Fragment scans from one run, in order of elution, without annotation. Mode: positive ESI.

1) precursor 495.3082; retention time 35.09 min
# Product m/z	Intensity [%]
123.0474	71
134.0672	61
149.1317	66
214.1259	73
260.1454	60
266.1902	64
301.2920	71
317.2148	60
339.2405	64
353.3264	66
429.3380	69
430.8680	65
439.1498	70
439.3309	58
448.2765	84
464.3420	68
465.3303	68
466.5192	69
475.2567	70
482.8205	74
493.2556	100
493.3232	82

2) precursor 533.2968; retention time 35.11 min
# Product m/z	Intensity [%]
91.0537	76
133.0629	62
133.0858	72
176.9942	80
177.9947	57
184.0750	77
195.0082	61
196.9707	62
211.0671	64
241.0546	58
249.1952	59
265.2761	58
278.0370	69
279.2086	59
309.2230	100
401.3400	61
448.2721	70
461.3240	66
495.3351	58
516.3530	59
518.2842	66
530.0062	69

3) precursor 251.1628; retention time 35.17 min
# Product m/z	Intensity [%]
97.0032	11
145.0634	63
155.0337	81
176.1399	67
209.0843	43
231.1680	70
234.9344	72
239.1752	28
249.1938	100

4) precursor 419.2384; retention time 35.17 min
# Product m/z	Intensity [%]
184.0676	64
185.0508	53
196.0676	57
214.0007	54
214.1753	75
248.2483	52
255.1155	54
264.0954	76
265.2567	52
274.7907	54
299.1352	57
317.2750	51
330.1572	51
345.2475	52
357.1903	55
361.1472	53
365.2816	52
371.1749	69
385.1830	100
386.1995	75
401.2227	75
408.3374	59

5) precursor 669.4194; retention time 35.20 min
# Product m/z	Intensity [%]
181.0908	12
190.1135	10
205.8453	11
222.9023	10
233.1466	12
265.2731	11
321.1440	17
329.1935	10
331.1916	10
356.2592	12
419.1527	10
465.3391	11
486.2698	11
489.3044	11
514.4214	10
534.8748	13
597.4310	12
663.8046	11
666.5203	17
667.4454	18
667.5665	12
669.4158	100

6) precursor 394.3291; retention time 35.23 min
# Product m/z	Intensity [%]
114.0662	66
130.1569	54
155.0116	58
155.0289	59
178.0479	57
212.1491	67
213.1698	61
216.8845	100
222.2319	64
248.1232	75
263.1754	53
269.2356	76
299.2833	54
313.0569	54
321.3186	60
353.2108	72
356.2593	67
357.1531	54
387.8951	55
390.2798	61
392.2031	60
392.2331	64

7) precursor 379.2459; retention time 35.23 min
# Product m/z	Intensity [%]
46.9660	13
111.1167	15
115.1199	19
149.1269	13
175.1413	13
181.0132	20
181.0346	16
182.9956	12
184.1055	15
193.0833	15
196.9765	14
275.1273	14
299.2627	18
300.2714	12
304.1255	13
320.2289	15
331.1989	17
337.2806	13
342.1439	16
360.0222	13
377.2413	27
379.2450	100

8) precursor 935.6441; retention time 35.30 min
# Product m/z	Intensity [%]
175.0937	11
245.1655	11
379.4429	15
419.3231	11
435.1334	12
454.3462	11
458.2709	13
458.3517	12
478.2607	11
479.2325	11
479.3106	100
480.3142	36
481.2348	15
489.8976	15
497.3992	11
541.2344	16
607.3272	12
706.4983	11
713.9701	11
757.8464	12
877.5762	11
935.6410	15

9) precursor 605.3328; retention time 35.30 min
# Product m/z	Intensity [%]
104.1094	37
167.0656	44
184.0693	89
206.0447	39
232.2059	39
257.2285	45
306.0665	34
330.2834	40
366.1862	42
423.1511	36
423.2451	44
429.2919	56
461.1956	34
497.8516	35
536.3420	38
562.3032	36
563.2916	36
581.2947	61
583.5148	39
598.1788	38
602.4417	36
605.3241	100

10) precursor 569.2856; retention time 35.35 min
# Product m/z	Intensity [%]
109.0947	37
123.1200	40
138.0633	36
153.0150	35
184.1645	34
253.1151	43
313.2793	42
322.8740	42
326.2664	58
351.2435	39
365.2622	35
411.2271	36
495.2152	37
501.3069	65
502.2889	48
502.3229	55
505.2481	41
513.2667	39
519.3119	38
551.5246	36
566.3762	45
569.2924	100

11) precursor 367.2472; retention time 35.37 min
# Product m/z	Intensity [%]
82.0497	11
132.0968	16
161.1310	13
173.1182	16
226.2605	15
247.1186	12
249.1796	12
263.1656	12
268.1142	11
269.1734	16
269.2517	13
295.0260	11
303.0755	14
308.0319	13
321.1723	12
324.0008	11
327.2012	14
331.2167	14
347.2529	14
365.2033	16
365.2539	13
367.2463	100

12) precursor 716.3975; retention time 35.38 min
# Product m/z	Intensity [%]
107.0875	26
124.1194	25
162.0215	52
169.1307	24
179.0529	55
184.0777	39
191.1292	24
232.1274	26
233.0540	40
245.0443	25
253.2926	26
262.2523	32
283.2535	28
308.0920	100
309.0948	31
325.2619	26
379.2845	30
486.8661	25
576.5285	32
686.2661	32
714.3345	31
716.3933	29

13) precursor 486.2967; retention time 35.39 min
# Product m/z	Intensity [%]
133.0629	60
137.0583	100
155.0015	57
157.1004	54
158.9802	59
167.0914	59
175.0333	57
277.2087	54
299.2624	67
305.2463	60
314.2786	57
368.2098	67
389.3451	56
427.3009	69
437.2932	67
443.2543	86
444.2561	59
447.2523	59
451.3084	58
466.3773	59
472.3394	56
478.3088	80

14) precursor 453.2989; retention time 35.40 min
# Product m/z	Intensity [%]
119.0862	54
149.0888	96
155.9908	51
157.1054	55
171.1121	79
184.0675	49
185.1330	74
216.0739	47
217.1195	61
217.1594	54
233.1514	61
241.1905	80
245.1574	75
263.1945	50
311.2698	53
331.1804	54
334.2307	47
368.2250	53
393.3146	59
411.3210	100
421.3083	79
423.2904	79

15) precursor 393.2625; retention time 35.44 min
# Product m/z	Intensity [%]
76.0783	30
87.0627	32
97.0639	23
115.0025	25
119.0875	26
126.9757	22
129.0735	29
155.0137	49
169.1060	28
222.0599	26
223.1368	25
276.1769	28
281.9733	23
329.1717	24
355.2802	23
377.3237	24
379.2961	25
380.2261	30
390.2325	24
391.2445	48
391.3738	35
393.2584	100

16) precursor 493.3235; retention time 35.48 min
# Product m/z	Intensity [%]
97.0994	54
100.0110	61
137.0679	54
151.0761	64
176.9144	51
176.9991	50
184.0815	59
217.1396	60
222.9176	53
240.9225	50
296.1651	60
327.2811	51
377.2589	50
413.7768	51
447.2381	82
447.2675	58
479.3935	60
484.2995	50
490.2818	72
490.5772	51
491.2965	93
493.3273	100

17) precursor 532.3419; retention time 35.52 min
# Product m/z	Intensity [%]
104.1090	37
133.0676	31
137.0583	29
142.9374	29
193.1606	28
194.9888	48
195.0121	38
327.2852	35
363.2778	31
441.2441	36
465.3131	36
471.2883	50
473.2586	40
474.2628	51
493.3230	50
495.3286	36
510.6578	33
511.3275	32
529.4108	28
529.8188	32
530.3527	80
532.3372	100

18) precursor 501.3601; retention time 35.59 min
# Product m/z	Intensity [%]
91.0536	43
123.0561	44
132.0738	39
154.0449	38
159.1256	54
226.9398	39
295.2581	38
313.2746	44
314.1797	46
327.2837	45
333.2715	41
363.1487	42
420.6679	37
445.3885	39
485.3795	40
486.2794	66
496.2469	47
498.2871	75
499.2934	52
499.3307	100
499.3740	86
499.4500	38

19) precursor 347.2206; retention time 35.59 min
# Product m/z	Intensity [%]
109.1031	39
176.1477	40
177.0964	50
178.1246	45
184.0621	50
194.9554	41
230.9382	45
243.1429	47
244.0895	43
269.1504	43
289.1434	38
295.2205	45
300.3364	41
313.0002	39
318.0474	53
320.9013	41
327.2118	39
331.2273	44
338.2266	50
345.2119	51
345.2447	81
347.2224	100

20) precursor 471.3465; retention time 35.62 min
# Product m/z	Intensity [%]
48.9335	49
109.1056	61
111.0788	51
121.1030	51
160.1204	51
173.1338	46
174.1662	50
191.2231	48
198.1445	54
221.0239	56
268.1238	46
277.1789	48
327.2822	67
328.2846	100
363.3496	44
409.2660	48
425.3285	47
464.8455	46
468.2966	88
469.2415	90
469.3630	56
469.4310	49

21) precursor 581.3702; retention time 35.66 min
# Product m/z	Intensity [%]
93.0646	12
104.1034	12
149.1317	12
159.1182	13
169.0997	17
184.0865	15
189.1551	12
241.1937	14
254.0939	13
269.2126	14
341.2101	11
350.7112	13
393.1683	13
397.3744	21
427.3216	11
446.3294	14
451.2410	13
560.3111	12
578.3922	12
578.9470	12
579.3650	20
581.3665	100

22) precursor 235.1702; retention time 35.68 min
# Product m/z	Intensity [%]
123.0871	25
160.1131	11
176.1163	17
179.1081	46
182.0795	25
205.2153	22
212.8912	12
230.1384	16
235.1692	100

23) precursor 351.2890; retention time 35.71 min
# Product m/z	Intensity [%]
146.1165	36
154.9617	40
163.1158	43
184.0719	55
186.1721	33
187.8390	49
203.0671	36
221.0888	52
228.2085	33
238.9751	34
253.1689	45
264.2766	75
271.1176	53
273.9439	35
290.1551	37
313.2920	40
318.2210	42
331.2972	41
332.1905	34
349.1776	89
349.2327	100
349.2934	37

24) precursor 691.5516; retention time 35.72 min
# Product m/z	Intensity [%]
139.1073	24
181.1225	23
204.1566	27
233.1795	26
261.1498	23
265.1560	24
343.2180	23
352.1869	26
353.0606	23
373.2209	27
373.4207	23
388.3879	22
389.2231	24
435.2743	23
545.8514	26
551.4936	24
553.5250	29
634.0266	24
688.4031	26
688.4750	28
688.5382	22
691.5524	100

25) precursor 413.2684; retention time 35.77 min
# Product m/z	Intensity [%]
121.0680	44
135.0775	39
138.0984	38
144.0735	44
158.1139	47
165.0925	48
184.1161	40
204.1085	39
219.1390	43
221.2280	45
222.9110	39
243.1523	44
286.9836	39
343.2169	61
344.2156	41
350.2829	38
385.2167	49
395.2979	40
397.3426	40
404.2412	38
410.7437	39
413.2653	100

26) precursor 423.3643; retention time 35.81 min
# Product m/z	Intensity [%]
119.0811	31
146.1048	39
163.1441	31
173.1262	34
182.1091	45
198.0468	41
203.1838	35
214.9765	30
227.1918	31
230.1958	34
243.2053	36
249.2521	35
271.2361	34
280.9227	32
283.2471	35
284.1682	36
287.2535	35
336.2662	32
337.2368	34
350.2313	40
421.2340	46
423.3612	100

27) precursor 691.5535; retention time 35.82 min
# Product m/z	Intensity [%]
121.1010	36
184.0736	100
195.9565	32
256.0249	34
260.1200	34
313.1977	37
322.3353	36
349.2682	31
359.2079	31
403.3467	31
496.3541	35
511.7643	40
530.3503	33
547.4750	31
549.4869	35
575.4219	36
599.5035	32
618.6711	34
647.3706	38
678.4807	31
689.4111	31
689.5433	70

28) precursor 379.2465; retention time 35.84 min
# Product m/z	Intensity [%]
109.1031	35
119.0809	34
123.0650	37
145.0083	37
163.1414	37
169.1100	32
180.1527	40
192.9948	44
237.2234	41
239.1352	38
245.0754	38
248.1982	43
279.2419	34
307.0904	38
310.2765	47
331.2565	63
332.2706	32
362.1871	46
377.1692	36
377.2696	41
377.3507	38
379.2440	100

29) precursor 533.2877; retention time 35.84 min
# Product m/z	Intensity [%]
142.9398	39
177.0912	35
179.8165	34
184.1000	37
194.9982	46
196.0982	35
319.2296	40
339.1306	42
355.6925	39
368.2747	37
415.2211	37
425.3057	42
463.3336	37
476.2933	45
477.3168	37
491.3339	35
493.3634	44
515.3474	59
529.8177	43
531.3129	100
531.3704	44
531.4255	36

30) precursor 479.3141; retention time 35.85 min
# Product m/z	Intensity [%]
97.1011	42
102.9350	34
107.0844	59
127.0406	36
169.0996	37
179.0467	39
179.0733	35
191.1064	37
199.1505	41
222.1398	39
227.0566	34
227.1375	38
237.1498	34
281.2090	35
308.2933	100
376.2350	37
431.7762	42
459.3431	48
461.2726	39
477.1686	49
477.2953	90
479.3118	86

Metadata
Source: Mus musculus
Instrument: maXis
Material: feces
Project: Autism MIA mouse model 20140808
